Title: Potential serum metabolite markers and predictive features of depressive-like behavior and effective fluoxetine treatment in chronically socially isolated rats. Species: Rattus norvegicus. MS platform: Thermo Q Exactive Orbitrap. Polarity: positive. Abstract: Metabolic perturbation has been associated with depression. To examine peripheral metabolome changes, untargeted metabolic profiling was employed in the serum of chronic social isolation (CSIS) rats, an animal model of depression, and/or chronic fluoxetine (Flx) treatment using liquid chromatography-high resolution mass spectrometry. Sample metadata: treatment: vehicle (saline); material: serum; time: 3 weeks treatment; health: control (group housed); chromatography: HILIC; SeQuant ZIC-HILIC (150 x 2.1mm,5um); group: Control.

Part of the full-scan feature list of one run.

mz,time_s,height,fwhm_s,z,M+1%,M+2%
809.621,412,8.0e4,17,-,-,-
752.556,416,1.4e6,13,1,49,-
84.058,416,1.0e6,17,-,-,-
724.525,416,6.6e5,13,1,47,-
300.198,416,2.5e5,17,-,-,-
627.533,419,1.7e6,14,1,38,10
768.551,419,1.5e6,24,1,49,-
876.557,419,1.4e6,17,1,56,28
240.068,419,1.4e6,36,-,-,-
340.102,419,9.7e5,24,1,15,-
599.502,419,7.2e5,17,1,44,-
242.070,419,6.9e5,14,-,-,-
887.561,419,5.0e5,20,1,69,-
766.535,419,4.2e5,27,-,-,-
262.128,419,3.2e5,17,-,-,-
286.152,419,2.7e5,14,-,-,-
274.200,419,2.4e5,20,-,-,-
83.052,419,2.3e5,40,-,-,-
351.016,419,2.0e5,14,-,-,-
579.173,419,1.9e5,17,-,-,-
890.572,419,1.6e5,20,-,-,-
625.517,419,1.6e5,20,-,-,-
83.073,419,1.2e5,47,-,-,-
160.096,419,1.1e5,20,-,-,-
164.070,419,1.0e5,17,-,-,-
216.123,419,7.0e4,27,-,-,-
83.082,419,4.7e4,17,-,-,-
84.057,422,1.5e6,30,1,7,-
179.062,422,1.2e6,17,1,13,34
740.520,422,8.1e5,17,1,43,-
754.570,422,4.2e5,17,1,50,-
101.071,422,3.7e5,70,-,-,-
782.602,422,2.9e5,17,1,56,-
859.530,422,2.2e5,13,1,72,24
169.042,422,2.0e5,17,-,-,-
218.036,422,1.9e5,24,-,-,-
810.633,422,1.6e5,14,1,58,-
153.070,422,1.5e5,17,-,-,-
165.046,422,1.3e5,13,-,-,-
87.055,422,4.6e4,14,-,-,-
83.058,426,1.4e6,27,-,-,-
84.081,426,1.3e6,47,-,-,-
852.557,426,1.3e6,17,1,44,22
225.067,426,8.7e5,10,-,-,-
575.502,426,7.0e5,14,1,39,-
880.588,426,6.4e5,17,1,46,16
742.535,426,6.1e5,14,1,44,-
603.533,426,4.1e5,17,1,43,-
301.139,426,4.1e5,10,-,-,-
835.530,426,3.6e5,14,1,46,24
67.042,426,2.5e5,66,-,-,-
189.046,426,2.0e5,14,-,-,-
885.546,426,2.0e5,20,-,-,-
601.517,426,1.6e5,14,-,-,-
728.556,426,1.4e5,14,-,-,-
343.339,426,1.3e5,53,-,-,-
145.049,426,8.7e4,106,-,-,-
108.057,426,7.7e4,14,-,-,-
356.351,426,5.6e4,34,-,-,-
206.073,426,5.0e4,47,-,-,-
275.174,429,1.6e6,20,1,19,-
74.096,429,1.6e6,23,1,5,-
716.520,429,1.6e6,14,-,-,-
252.078,429,8.5e5,17,-,-,-
764.520,429,4.6e5,14,1,50,-
718.535,429,4.2e5,17,-,-,-
730.571,429,2.8e5,14,1,44,-
796.582,429,2.7e5,17,1,51,-
442.351,429,2.6e5,14,-,-,-
83.069,429,2.5e5,17,-,-,-
258.169,429,2.3e5,10,-,-,-
226.089,429,1.5e5,17,-,-,-
767.539,429,1.4e5,27,-,-,-
794.568,429,1.3e5,20,1,60,-
204.122,429,1.2e5,13,-,-,-
863.561,429,1.2e5,14,1,73,-
292.157,429,1.1e5,13,-,-,-
231.097,429,1.0e5,14,-,-,-
79.041,429,7.0e4,116,-,-,-
129.138,429,4.6e4,30,-,-,-
160.133,433,4.2e5,17,-,-,-
198.148,433,3.1e5,10,-,-,-
200.074,433,3.0e5,13,-,-,-
87.091,433,2.6e5,10,-,-,-
416.336,433,2.5e5,13,-,-,-
85.027,433,1.4e5,10,-,-,-
146.117,433,1.4e5,17,-,-,-
772.580,433,1.3e5,17,-,-,-
162.074,433,1.0e5,23,-,-,-
345.274,433,6.8e4,17,-,-,-
203.117,436,4.6e5,13,-,-,-
318.124,436,3.6e5,13,-,-,-
202.143,436,3.3e5,13,-,-,-
168.138,436,2.2e5,20,-,-,-
518.316,436,1.9e5,20,2,58,-
386.289,436,1.5e5,13,-,-,-
302.195,436,1.5e5,13,-,-,-
192.069,436,1.3e5,13,-,-,-
294.100,436,9.4e4,13,-,-,-
254.138,436,8.8e4,17,-,-,-
80.049,436,8.1e4,127,-,-,-
61.048,436,7.4e4,113,-,-,-
144.982,439,1.5e6,33,-,-,-
266.138,439,1.3e6,13,-,-,-
110.020,439,8.8e5,53,-,-,-
99.080,439,7.5e5,13,-,-,-
218.084,439,4.1e5,10,-,-,-
212.074,439,4.0e5,10,-,-,-
366.336,439,3.2e5,53,-,-,-
146.060,439,2.8e5,17,-,-,-
83.053,439,1.6e5,67,-,-,-
170.081,439,1.4e5,17,-,-,-
124.076,439,1.2e5,36,-,-,-
109.521,439,1.1e5,103,-,-,-
132.055,439,8.0e4,80,-,-,-
124.100,439,6.1e4,87,-,-,-
178.122,439,5.8e4,10,-,-,-
371.370,439,5.6e4,43,-,-,-
172.956,439,4.7e4,16,-,-,-
267.145,443,1.5e6,13,-,-,-
244.154,443,1.5e6,13,1,14,-
280.154,443,9.8e5,10,-,-,-
364.138,443,6.6e5,13,1,16,-
174.112,443,5.6e5,16,-,-,-
174.123,443,4.4e5,13,-,-,-
88.076,443,4.1e5,60,-,-,-
770.568,443,3.8e5,10,1,39,-
396.110,443,3.1e5,13,-,-,-
356.133,443,2.1e5,23,-,-,-
172.133,443,1.7e5,17,-,-,-
83.080,443,1.2e5,63,-,-,-
152.037,443,1.0e5,13,-,-,-
202.089,443,1.0e5,66,-,-,-
213.982,443,8.1e4,30,-,-,-
103.955,443,5.8e4,53,-,-,-
201.991,443,5.7e4,23,-,-,-
166.053,446,6.6e5,13,-,-,-
224.095,446,5.2e5,13,-,-,-
186.149,446,2.7e5,13,-,-,-
832.510,446,1.3e5,10,-,-,-
118.122,449,6.2e5,13,-,-,-
316.211,449,3.5e5,13,-,-,-
431.096,449,3.5e5,13,-,-,-
256.109,449,2.8e5,20,1,24,-
174.149,449,1.5e5,17,-,-,-
126.022,449,9.4e4,16,-,-,-
154.086,449,7.0e4,26,-,-,-
87.055,449,5.2e4,20,-,-,-
168.123,449,4.5e4,46,-,-,-
224.128,449,4.3e4,30,-,-,-
112.018,449,3.6e4,30,-,-,-
105.045,449,3.6e4,36,-,-,-
84.057,453,1.4e6,30,-,-,-
84.081,453,1.3e6,46,-,-,-
414.978,453,1.2e6,16,1,18,-
476.276,453,9.5e5,20,1,25,-
356.242,453,9.5e5,10,-,-,-
459.249,453,7.8e5,20,1,27,-
342.336,453,5.4e5,53,-,-,-
812.541,453,5.4e5,13,1,45,-
130.159,453,5.3e5,67,1,10,-
432.004,453,3.8e5,16,-,-,-
349.051,453,3.7e5,16,-,-,-
156.065,453,3.6e5,26,-,-,-
233.151,453,3.2e5,10,-,-,-
420.040,453,2.9e5,13,-,-,-
85.028,453,2.5e5,23,-,-,-
540.329,453,2.5e5,26,2,84,-
258.134,453,2.4e5,13,-,-,-
195.122,453,1.8e5,67,-,-,-
134.117,453,1.8e5,13,-,-,-
181.014,453,1.6e5,30,-,-,-
181.988,453,1.4e5,74,-,-,-
170.117,453,1.3e5,60,-,-,-
184.985,453,1.3e5,103,-,-,-
287.236,453,1.2e5,20,-,-,-
162.112,453,1.2e5,16,-,-,-
228.195,453,1.2e5,63,-,-,-
220.100,453,1.0e5,23,-,-,-
125.071,453,9.6e4,53,-,-,-
129.102,453,9.0e4,60,-,-,-
223.988,453,6.5e4,67,-,-,-
153.102,453,6.4e4,33,-,-,-
239.148,453,5.7e4,53,-,-,-
238.086,453,5.6e4,36,-,-,-
186.981,453,5.1e4,64,-,-,-
212.149,453,5.0e4,27,-,-,-
111.091,453,4.8e4,26,-,-,-
238.108,453,4.4e4,37,-,-,-
178.086,453,3.5e4,20,-,-,-
102.091,456,1.4e6,16,-,-,-
335.021,456,1.3e6,16,-,-,-
452.276,456,6.0e5,20,1,24,-
88.039,456,5.6e5,70,-,-,-
130.086,456,4.4e5,67,-,-,-
184.133,456,4.1e5,16,-,-,-
332.243,456,2.8e5,13,-,-,-
114.091,456,2.5e5,67,-,-,-
441.239,456,2.1e5,20,1,33,-
194.117,456,1.5e5,56,-,-,-
390.336,456,1.3e5,53,-,-,-
256.299,456,1.1e5,80,-,-,-
152.070,456,1.0e5,43,-,-,-
140.010,456,7.6e4,26,-,-,-
205.017,456,7.2e4,130,-,-,-
210.112,456,6.5e4,40,-,-,-
263.236,456,6.4e4,13,-,-,-
61.041,456,4.9e4,36,-,-,-
117.074,456,4.6e4,77,-,-,-
285.334,456,4.3e4,26,-,-,-
222.085,456,3.9e4,23,-,-,-
237.105,456,3.7e4,20,-,-,-
356.351,456,3.6e4,33,-,-,-
251.185,456,3.5e4,26,-,-,-
435.250,459,4.9e5,20,1,25,-
123.085,459,3.3e5,67,-,-,-
417.239,459,3.1e5,16,1,21,-
200.128,459,1.8e5,16,-,-,-
124.039,459,1.2e5,107,-,-,-
393.239,459,9.5e4,16,-,-,-
223.106,459,7.7e4,30,-,-,-
98.984,459,6.6e4,40,-,-,-
113.071,459,6.5e4,50,-,-,-
160.133,462,1.6e6,10,-,-,-
110.020,462,1.2e6,50,-,-,-
123.055,462,7.8e5,63,1,7,-
128.070,462,7.5e5,13,-,-,-
156.102,462,5.4e5,13,-,-,-
102.128,462,3.7e5,77,-,-,-
311.159,462,2.9e5,13,-,-,-
562.342,462,2.7e5,26,2,60,-
158.154,462,2.3e5,16,-,-,-
257.932,462,2.1e5,13,-,-,-
259.930,462,2.0e5,13,-,-,-
171.149,462,1.9e5,70,-,-,-
94.065,462,1.8e5,10,-,-,-
141.113,462,1.7e5,64,-,-,-
127.086,462,1.7e5,40,-,-,-
168.065,462,1.6e5,20,-,-,-
131.533,462,1.2e5,60,-,-,-
163.086,462,1.1e5,30,-,-,-
119.089,462,1.0e5,70,-,-,-
126.066,462,8.3e4,26,-,-,-
112.075,462,7.5e4,57,-,-,-
111.055,462,6.5e4,60,-,-,-
428.276,462,6.4e4,16,-,-,-
82.042,462,5.4e4,57,-,-,-
159.123,462,4.8e4,33,-,-,-
96.044,462,4.8e4,13,-,-,-
100.072,462,4.7e4,33,-,-,-
126.034,462,4.5e4,37,-,-,-
136.076,462,4.4e4,40,-,-,-
148.060,462,3.8e4,17,-,-,-
204.086,466,1.1e6,10,-,-,-
222.097,466,7.6e5,20,-,-,-
186.076,466,6.1e5,10,-,-,-
256.117,466,5.0e5,13,-,-,-
138.055,466,4.6e5,13,-,-,-
144.065,466,4.2e5,13,-,-,-
73.076,466,3.9e5,13,-,-,-
101.079,466,3.5e5,100,-,-,-
84.044,466,3.2e5,113,-,-,-
276.017,466,2.4e5,27,-,-,-
122.027,466,2.3e5,64,-,-,-
158.117,466,2.2e5,17,-,-,-
126.055,466,1.7e5,16,-,-,-
201.087,466,1.4e5,13,-,-,-
110.522,466,1.2e5,46,-,-,-
218.903,466,1.1e5,13,-,-,-
216.905,466,9.0e4,13,-,-,-
60.056,466,7.2e4,60,-,-,-
133.062,466,6.1e4,77,-,-,-
132.531,466,5.8e4,50,-,-,-
122.060,466,5.6e4,13,-,-,-
338.341,466,4.1e4,20,-,-,-
156.072,466,4.0e4,23,-,-,-
130.122,469,1.3e6,13,-,-,-
176.074,469,1.3e6,13,-,-,-
181.108,469,9.9e5,13,-,-,-
399.357,469,6.9e5,13,-,-,-
307.120,469,6.1e5,16,-,-,-
361.273,469,3.7e5,20,-,-,-
188.128,469,3.0e5,26,-,-,-
309.117,469,2.4e5,13,-,-,-
141.102,469,1.6e5,23,-,-,-
169.097,469,1.0e5,23,-,-,-
216.123,469,8.9e4,13,-,-,-
109.022,469,8.3e4,67,-,-,-
274.164,469,3.7e4,13,-,-,-
231.170,472,1.6e6,14,-,-,-
367.149,472,1.1e6,14,1,19,-
283.110,472,1.0e6,14,1,14,-
371.326,472,7.2e5,14,-,-,-
281.185,472,5.5e5,14,-,-,-
306.027,472,1.8e5,14,-,-,-
151.039,472,1.7e5,14,-,-,-
265.100,472,1.1e5,14,-,-,-
142.086,472,9.3e4,33,-,-,-
157.006,472,7.4e4,56,-,-,-
219.112,472,4.7e4,30,-,-,-
263.095,476,7.7e5,14,-,-,-
144.102,476,5.4e5,17,1,7,-
140.053,476,4.2e5,14,-,-,-
304.211,476,4.1e5,14,-,-,-
530.324,476,3.8e5,14,-,-,-
162.055,476,2.7e5,20,-,-,-
143.118,476,2.4e5,14,-,-,-
112.087,476,1.6e5,17,-,-,-
83.080,476,1.3e5,24,-,-,-
151.096,476,9.0e4,60,-,-,-
85.084,476,7.4e4,113,-,-,-
83.076,476,5.5e4,53,-,-,-
296.104,476,5.2e4,50,-,-,-
60.081,476,4.0e4,50,-,-,-
146.081,476,4.0e4,20,-,-,-
229.154,479,1.5e6,14,-,-,-
84.057,479,1.3e6,126,-,-,-
526.292,479,1.3e6,10,1,28,-
528.308,479,1.2e6,14,1,26,-
218.130,479,1.1e6,14,-,-,-
218.128,479,1.1e6,14,-,-,-
638.328,479,9.2e5,14,1,31,-
341.304,479,9.1e5,20,-,-,-
603.291,479,7.9e5,14,-,-,-
621.302,479,6.0e5,14,1,33,-
267.170,479,5.7e5,14,-,-,-
240.231,479,4.8e5,14,-,-,-
219.136,479,4.8e5,14,-,-,-
508.339,479,4.0e5,17,-,-,-
496.339,479,3.9e5,14,-,-,-
506.323,479,3.5e5,10,-,-,-
278.093,479,3.3e5,24,-,-,-
159.113,479,3.2e5,14,-,-,-
159.065,479,2.8e5,14,-,-,-
190.065,479,2.8e5,17,-,-,-
584.355,479,2.3e5,27,2,63,-
510.355,479,1.9e5,10,-,-,-
85.067,479,1.5e5,80,-,-,-
196.097,479,1.5e5,14,-,-,-
211.144,479,1.4e5,20,-,-,-
129.138,479,1.4e5,14,-,-,-
211.107,479,1.2e5,14,-,-,-
288.180,479,8.1e4,17,-,-,-
89.506,479,7.7e4,81,-,-,-
145.985,479,5.0e4,20,-,-,-
212.149,479,4.8e4,20,-,-,-
371.315,479,3.6e4,37,-,-,-
583.323,482,1.4e6,13,-,-,-
601.333,482,1.4e6,13,1,28,-
313.273,482,6.1e5,17,-,-,-
154.990,482,4.3e5,64,-,-,-
337.273,482,4.3e5,20,1,27,-
618.360,482,4.2e5,13,-,-,-
224.011,482,3.2e5,54,-,-,-
180.022,482,2.7e5,34,-,-,-
263.142,482,2.7e5,24,-,-,-
339.288,482,2.1e5,14,-,-,-
196.016,482,2.1e5,41,-,-,-
130.533,482,1.5e5,20,-,-,-
100.112,482,1.5e5,17,-,-,-
500.275,482,1.4e5,13,-,-,-
180.102,482,1.2e5,30,-,-,-
280.090,482,1.0e5,24,-,-,-
139.086,482,7.8e4,17,-,-,-
384.346,482,6.3e4,87,-,-,-
109.076,482,6.1e4,24,-,-,-
124.087,482,3.9e4,53,-,-,-
146.117,486,1.1e6,13,-,-,-
74.096,486,8.3e5,27,-,-,-
452.276,486,6.7e5,13,1,28,-
102.091,486,6.4e5,17,-,-,-
573.302,486,4.6e5,10,-,-,-
171.112,486,3.1e5,13,-,-,-
110.060,486,2.5e5,13,-,-,-
83.052,486,2.1e5,73,-,-,-
121.028,486,2.0e5,20,-,-,-
167.089,486,1.4e5,40,-,-,-
180.989,486,1.0e5,80,-,-,-
85.076,486,1.0e5,20,-,-,-
100.039,486,3.2e4,43,-,-,-
197.128,489,1.2e6,14,-,-,-
466.328,489,7.0e5,10,-,-,-
174.126,489,5.0e5,21,-,-,-
104.070,489,3.3e5,20,-,-,-
155.118,489,3.2e5,10,-,-,-
197.000,489,2.9e5,106,-,-,-
606.368,489,2.2e5,20,2,81,-
139.988,489,2.2e5,64,-,-,-
141.983,489,1.0e5,47,-,-,-
141.958,489,8.1e4,50,-,-,-
213.983,489,7.4e4,20,-,-,-
133.032,489,7.1e4,56,-,-,-
115.075,489,5.1e4,50,-,-,-
792.588,492,1.3e6,10,-,-,-
69.045,492,6.1e5,14,-,-,-
547.285,492,2.5e5,37,-,-,-
226.012,492,7.2e4,37,-,-,-
796.618,500,1.7e6,14,1,51,-
800.614,500,1.4e6,10,1,44,-
826.592,500,7.8e5,17,-,-,-
